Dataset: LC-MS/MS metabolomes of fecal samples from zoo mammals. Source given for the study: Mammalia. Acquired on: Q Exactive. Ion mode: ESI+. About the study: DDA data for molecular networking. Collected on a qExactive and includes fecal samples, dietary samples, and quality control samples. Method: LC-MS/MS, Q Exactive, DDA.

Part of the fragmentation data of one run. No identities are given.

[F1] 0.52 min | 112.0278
above 20% of base peak: m/z 56.9651, 84.0150, 93.0202
5-20%: m/z 75.0096, 79.0179, 88.0231, 90.0151
below 5%: m/z 57.0338, 67.0543, 70.9419, 74.9754, 75.0441, 99.0202, 102.0256

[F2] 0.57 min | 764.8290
above 20% of base peak: m/z 90.9766, 158.9640, 226.9513, 288.9215
5-20%: m/z 218.9194, 220.9345, 227.9543
below 5%: m/z 219.9218, 228.9557

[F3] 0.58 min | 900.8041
above 20% of base peak: m/z 80.9477, 90.9766, 96.9218, 158.9640, 216.9227, 218.9196, 226.9511
5-20%: m/z 82.9450, 98.9189, 106.9507, 174.9378, 227.9545
below 5%: m/z 228.9563, 242.9248

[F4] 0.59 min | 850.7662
above 20% of base peak: m/z 80.9478, 82.9448, 90.9765, 158.9639, 206.8936, 208.8907, 216.9224, 218.9194, 226.9512, 266.8494
5-20%: m/z 96.9216, 256.8206, 258.8171, 264.8522

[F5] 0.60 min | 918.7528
above 20% of base peak: m/z 80.9478, 82.9449, 90.9766, 96.9218, 98.9188, 112.8958, 216.9225, 218.9196, 256.8202
5-20%: m/z 206.8929, 208.8914, 226.9514, 254.8231, 266.8496

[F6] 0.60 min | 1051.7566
above 20% of base peak: m/z 80.9478, 82.9448, 90.9765, 96.9217, 98.9188, 112.8958, 206.8937, 216.9223, 254.8238, 256.8197
5-20%: m/z 196.8649, 264.8517, 372.7375, 430.6956

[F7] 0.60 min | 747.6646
above 20% of base peak: m/z 80.9478, 82.9448, 96.9217, 198.8621, 206.8938, 208.8906, 256.8199, 258.8174
5-20%: m/z 90.9767, 196.8647, 200.8581, 254.8228, 272.7931, 302.8290

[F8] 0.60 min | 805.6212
above 20% of base peak: m/z 80.9478, 82.9449, 96.9218, 98.9189, 198.8618, 256.8201, 258.8177
5-20%: m/z 112.8954, 196.8654, 200.8589, 208.8904, 254.8239, 270.7966, 272.7957

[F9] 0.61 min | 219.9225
above 20% of base peak: m/z 82.9448, 90.9766
below 5%: m/z 80.9478

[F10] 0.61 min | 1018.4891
above 20% of base peak: m/z 80.9478, 82.9448, 196.8652, 198.8619, 254.8235, 256.8205, 258.8171, 314.7785, 316.7759, 372.7402, 374.7326, 430.6967, 432.6920, 434.6882

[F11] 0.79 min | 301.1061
above 20% of base peak: m/z 202.9996, 209.0597, 221.0105
5-20%: m/z 61.8904, 83.0855, 106.0232, 222.0126, 252.9271
below 5%: m/z 57.0056

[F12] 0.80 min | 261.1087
above 20% of base peak: m/z 149.0121, 168.9749, 186.9852, 199.0081, 223.0487, 228.9807, 229.0184, 261.1089
5-20%: m/z 57.0702, 167.0227, 205.1223, 211.0078, 221.0104, 246.9869

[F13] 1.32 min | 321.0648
above 20% of base peak: m/z 228.9686, 229.0183, 246.9787
5-20%: m/z 199.0076, 211.0082, 228.0233
below 5%: m/z 149.0121, 180.9969, 209.0600, 247.0756

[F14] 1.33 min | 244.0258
above 20% of base peak: m/z 221.0105
5-20%: m/z 164.9846, 202.9997
below 5%: m/z 146.9736, 158.9803, 187.0080, 202.9712, 214.9398, 218.9947, 223.0750, 244.0269

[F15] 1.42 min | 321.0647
above 20% of base peak: m/z 229.0184, 246.9788
5-20%: m/z 199.0084, 211.0077, 228.9672, 247.0757
below 5%: m/z 149.0122, 172.9919, 209.0591, 235.0755

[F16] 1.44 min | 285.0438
above 20% of base peak: m/z 211.0555, 221.0107, 229.0185, 255.0339, 265.0859, 285.0439
5-20%: m/z 154.9816, 164.9843, 209.0598, 211.0086, 239.0204, 244.9513, 247.0750
below 5%: m/z 57.0702

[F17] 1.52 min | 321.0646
above 20% of base peak: m/z 229.0184, 246.9789
5-20%: m/z 199.0077, 209.0596, 211.0079, 228.9677, 235.0746, 247.0754
below 5%: m/z 154.9818, 228.0237, 229.0651, 247.0281

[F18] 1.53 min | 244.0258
above 20% of base peak: m/z 221.0105
5-20%: m/z 164.9844, 203.0000
below 5%: m/z 116.9633, 146.9736, 220.0005, 244.0265

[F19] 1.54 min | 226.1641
above 20% of base peak: m/z 152.9867, 164.9845, 184.9479, 197.0130, 207.0549, 223.0757
5-20%: m/z 95.0860, 111.9681, 143.9192, 166.0577, 170.9968, 208.0576, 209.0127
below 5%: m/z 161.9303

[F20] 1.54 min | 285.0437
above 20% of base peak: m/z 211.0078, 221.0106, 229.0185, 255.0339, 265.0858, 285.0444
5-20%: m/z 164.9839, 211.0545, 216.0085, 229.0649, 244.9509
below 5%: m/z 57.0702, 202.9994, 228.0222

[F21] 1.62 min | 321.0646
above 20% of base peak: m/z 228.9684, 229.0184, 246.9787
5-20%: m/z 149.0121, 199.0078, 211.0082, 228.0217
below 5%: m/z 172.9929, 229.0651, 247.0753

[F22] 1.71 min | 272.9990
above 20% of base peak: m/z 235.0264, 253.0367
5-20%: m/z 164.9848, 179.0001, 180.9998, 236.0285, 237.0274, 255.0356, 255.1739
below 5%: m/z 219.0540, 237.0639, 254.0396, 258.9060, 270.2276

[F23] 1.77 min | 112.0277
above 20% of base peak: m/z 84.0149, 93.0202
5-20%: m/z 56.9651, 75.0097, 99.0201
below 5%: m/z 57.0339, 66.0045, 70.9419, 74.9754, 75.0441, 90.0149

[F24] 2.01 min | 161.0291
above 20% of base peak: m/z 113.9637, 133.0345, 151.0451, 161.0295
5-20%: m/z 72.9372, 103.0238, 112.0281, 131.9742, 133.0646, 140.0413
below 5%: m/z 72.0807, 90.9476, 141.9584, 156.0505

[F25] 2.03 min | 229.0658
above 20% of base peak: m/z 154.9817, 164.9844, 172.9922, 180.9975, 188.0002, 199.0078, 209.0598, 211.0078, 229.0677
5-20%: m/z 113.9636, 142.9816, 155.0294, 173.0390, 205.9875

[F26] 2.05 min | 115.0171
above 20% of base peak: m/z 58.0654, 87.0916
5-20%: m/z 56.0498
below 5%: m/z 72.9371

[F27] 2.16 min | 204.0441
above 20% of base peak: m/z 145.0075, 163.0177, 181.0285
5-20%: m/z 81.0004, 121.9577, 151.0179
below 5%: m/z 124.1118, 133.0073, 139.9819, 162.0309, 204.0438

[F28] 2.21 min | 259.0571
above 20% of base peak: m/z 131.0015, 149.0121, 166.9784, 167.0227, 184.9887, 223.0489
5-20%: m/z 177.0069, 259.0558
below 5%: m/z 129.0541, 185.1540, 202.9985, 208.0034, 213.0007

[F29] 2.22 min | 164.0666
above 20% of base peak: m/z 82.0137, 100.0242, 105.0334, 118.0348, 121.9578, 123.9547
5-20%: m/z 97.0074, 106.0367, 115.0865, 123.0399, 139.9684, 139.9821, 145.0076, 151.0178

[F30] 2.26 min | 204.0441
above 20% of base peak: m/z 145.0074, 163.0177, 181.0285
5-20%: m/z 121.9579, 151.0181
below 5%: m/z 81.0004, 97.0075, 124.1121, 133.0073, 135.0228, 139.9818, 162.0307

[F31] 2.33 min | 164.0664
above 20% of base peak: m/z 100.0243, 105.0335, 118.0348, 121.9578, 123.9547
5-20%: m/z 82.0137, 97.0077, 106.0366, 115.0864, 123.0401, 139.9821, 145.0076, 149.0117, 151.0184

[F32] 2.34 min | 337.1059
above 20% of base peak: m/z 207.0439, 209.0597, 233.0597, 245.0604, 263.0704
5-20%: m/z 133.0061, 135.0230, 171.0233, 173.0394, 189.0332, 277.0595
below 5%: m/z 73.0241

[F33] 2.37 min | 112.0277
above 20% of base peak: m/z 56.9651, 84.0149, 93.0202
5-20%: m/z 75.0097, 90.0149
below 5%: m/z 57.0339, 69.0701, 70.9419, 74.9753, 88.0230, 99.0201

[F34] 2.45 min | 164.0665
above 20% of base peak: m/z 100.0242, 105.0335, 118.0348, 121.9578
5-20%: m/z 82.0137, 115.0865, 123.0399, 123.9548, 139.9821, 141.0508, 145.0074, 149.0122
below 5%: m/z 106.0369, 151.0181

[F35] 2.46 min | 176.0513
above 20% of base peak: m/z 106.9919, 123.0230, 125.0025, 135.0232, 139.0334, 149.0121, 153.0336, 158.0029
5-20%: m/z 97.0075, 131.0012, 133.9264, 148.0387, 151.9372, 176.0521

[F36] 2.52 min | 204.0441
above 20% of base peak: m/z 145.0075, 163.0176, 181.0285
5-20%: m/z 121.9578, 139.9819, 151.0179, 162.0304, 186.1486
below 5%: m/z 81.0004, 124.1121, 125.0022, 133.0071, 145.0642, 168.1382

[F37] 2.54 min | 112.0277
above 20% of base peak: m/z 56.9651, 75.0097, 84.0150, 93.0202
5-20%: m/z 90.0150
below 5%: m/z 55.0546, 57.0339, 67.0544, 70.9419, 71.0493, 83.0604, 88.0232, 99.0203

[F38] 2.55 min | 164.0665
above 20% of base peak: m/z 100.0242, 105.0334, 118.0349, 121.9578
5-20%: m/z 82.0137, 106.0367, 115.0864, 123.0398, 123.9547, 139.9820, 145.0074
below 5%: m/z 141.0506, 149.0123, 151.0182

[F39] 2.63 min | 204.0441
above 20% of base peak: m/z 145.0075, 163.0177, 181.0285
5-20%: m/z 121.9577, 133.0074, 139.9818, 145.0649, 151.0182, 162.0307
below 5%: m/z 81.0005, 124.1118, 125.0024, 186.0337

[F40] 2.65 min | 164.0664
above 20% of base peak: m/z 100.0243, 105.0334, 115.0866, 118.0349
5-20%: m/z 82.0138, 121.9578, 123.0402, 123.9547, 131.0016, 139.9820, 141.0506, 145.0077, 149.0120
below 5%: m/z 89.0598

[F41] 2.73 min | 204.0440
above 20% of base peak: m/z 145.0075, 163.0177, 181.0286
5-20%: m/z 121.9578, 139.9818, 151.0182, 162.0307
below 5%: m/z 81.0005, 97.0074, 133.0077, 137.0388, 139.9682, 145.0649, 186.0335

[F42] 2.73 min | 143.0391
above 20% of base peak: m/z 120.0235
5-20%: m/z 79.0178, 88.0230, 97.0075, 102.0129
below 5%: m/z 57.0338, 60.9579, 71.0492, 78.9969, 87.0440, 125.0960, 143.0404

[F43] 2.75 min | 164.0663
above 20% of base peak: m/z 100.0243, 105.0335, 115.0866, 118.0348
5-20%: m/z 82.0137, 121.9578, 123.0400, 123.9548, 139.9821, 141.0508, 149.0119
below 5%: m/z 106.0369, 131.0015, 145.0073

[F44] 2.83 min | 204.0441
above 20% of base peak: m/z 145.0075, 163.0177, 181.0285
5-20%: m/z 121.9578, 139.9819, 151.0181, 162.0306
below 5%: m/z 81.0004, 124.1120, 125.0023, 133.0076, 139.9687

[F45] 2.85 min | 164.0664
above 20% of base peak: m/z 100.0243, 105.0335, 115.0866, 118.0348
5-20%: m/z 82.0137, 121.9577, 123.0401, 123.9548, 139.9821, 141.0508, 149.0122
below 5%: m/z 106.0369, 131.0017, 145.0075

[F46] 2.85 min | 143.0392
above 20% of base peak: m/z 120.0235
5-20%: m/z 79.0178, 88.0231, 97.0075, 102.0129
below 5%: m/z 60.9579, 70.0125, 78.9970, 102.0217, 143.0403

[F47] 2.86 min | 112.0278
above 20% of base peak: m/z 56.9651, 84.0150, 93.0202
5-20%: m/z 75.0096
below 5%: m/z 55.0544, 57.0339, 69.0701, 70.0652, 79.0179, 83.0855, 84.0807, 88.0041, 88.0232, 98.0070

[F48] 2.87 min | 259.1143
above 20% of base peak: m/z 149.0121, 259.1150
5-20%: m/z 131.0016, 166.9781, 167.0227, 177.0070, 184.9887, 223.0486
below 5%: m/z 129.0544, 172.0280, 195.0170, 202.9990, 208.0045, 217.0500

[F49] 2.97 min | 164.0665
above 20% of base peak: m/z 100.0243, 115.0866, 118.0348
5-20%: m/z 82.0138, 105.0335, 121.9578, 123.0400, 123.9549, 131.0016, 139.9822, 141.0510, 149.0121
below 5%: m/z 106.0368, 132.0492

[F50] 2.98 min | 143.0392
above 20% of base peak: m/z 79.0178, 120.0235
5-20%: m/z 88.0231, 97.0075, 102.0130
below 5%: m/z 56.9651, 60.9579, 70.0126, 78.9970, 102.0217, 143.0408

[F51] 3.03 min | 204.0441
above 20% of base peak: m/z 145.0075, 163.0177, 181.0285
5-20%: m/z 121.9578, 139.9818, 151.0179, 162.0308
below 5%: m/z 81.0004, 97.0074, 133.0075, 139.9682

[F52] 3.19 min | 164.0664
above 20% of base peak: m/z 100.0242, 118.0348
5-20%: m/z 82.0137, 105.0334, 115.0865, 121.9578, 123.0401, 123.9548, 139.9821, 149.0121
below 5%: m/z 106.0368, 131.0013, 132.0495, 141.0505

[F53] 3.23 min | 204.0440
above 20% of base peak: m/z 121.9578, 145.0075, 163.0177, 181.0285
5-20%: m/z 139.9817, 151.0181, 162.0307
below 5%: m/z 81.0004, 97.0073, 133.0076, 139.9680, 186.0338, 204.0444

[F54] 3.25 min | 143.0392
above 20% of base peak: m/z 79.0178, 88.0231, 120.0235
5-20%: m/z 70.0126, 97.0075, 102.0129
below 5%: m/z 56.9652, 60.9579, 78.9968, 143.0404

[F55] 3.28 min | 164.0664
above 20% of base peak: m/z 82.0137, 100.0242, 105.0335, 118.0348
5-20%: m/z 115.0866, 121.9578, 123.0401, 123.9547, 141.0508, 149.0119
below 5%: m/z 106.0368, 131.0016, 132.0492, 139.9820

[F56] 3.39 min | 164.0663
above 20% of base peak: m/z 100.0242, 115.0865, 118.0348
5-20%: m/z 82.0137, 105.0334, 121.9578, 123.0400, 123.9547, 131.0015, 141.0506, 149.0120
below 5%: m/z 132.0494, 139.9818, 145.0076

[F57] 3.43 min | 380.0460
above 20% of base peak: m/z 301.0039, 339.0208, 357.0310
5-20%: m/z 149.0126, 282.9938, 380.0451
below 5%: m/z 50.0295, 289.7155, 313.2547, 339.7815

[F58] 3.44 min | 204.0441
above 20% of base peak: m/z 121.9577, 145.0075, 163.0176, 181.0285
5-20%: m/z 139.9817, 151.0179, 162.0307
below 5%: m/z 81.0004, 133.0074, 139.9682, 186.0333

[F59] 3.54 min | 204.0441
above 20% of base peak: m/z 121.9578, 145.0075, 163.0176, 181.0285
5-20%: m/z 139.9817, 151.0181, 162.0310
below 5%: m/z 81.0005, 97.0073, 133.0075, 135.0320, 139.9682, 186.0336, 204.0438

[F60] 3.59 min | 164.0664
above 20% of base peak: m/z 82.0137, 100.0242, 118.0348
5-20%: m/z 105.0334, 115.0866, 121.9578, 123.0401, 123.9547, 149.0121
below 5%: m/z 106.0367, 131.0016, 139.9821, 141.0509
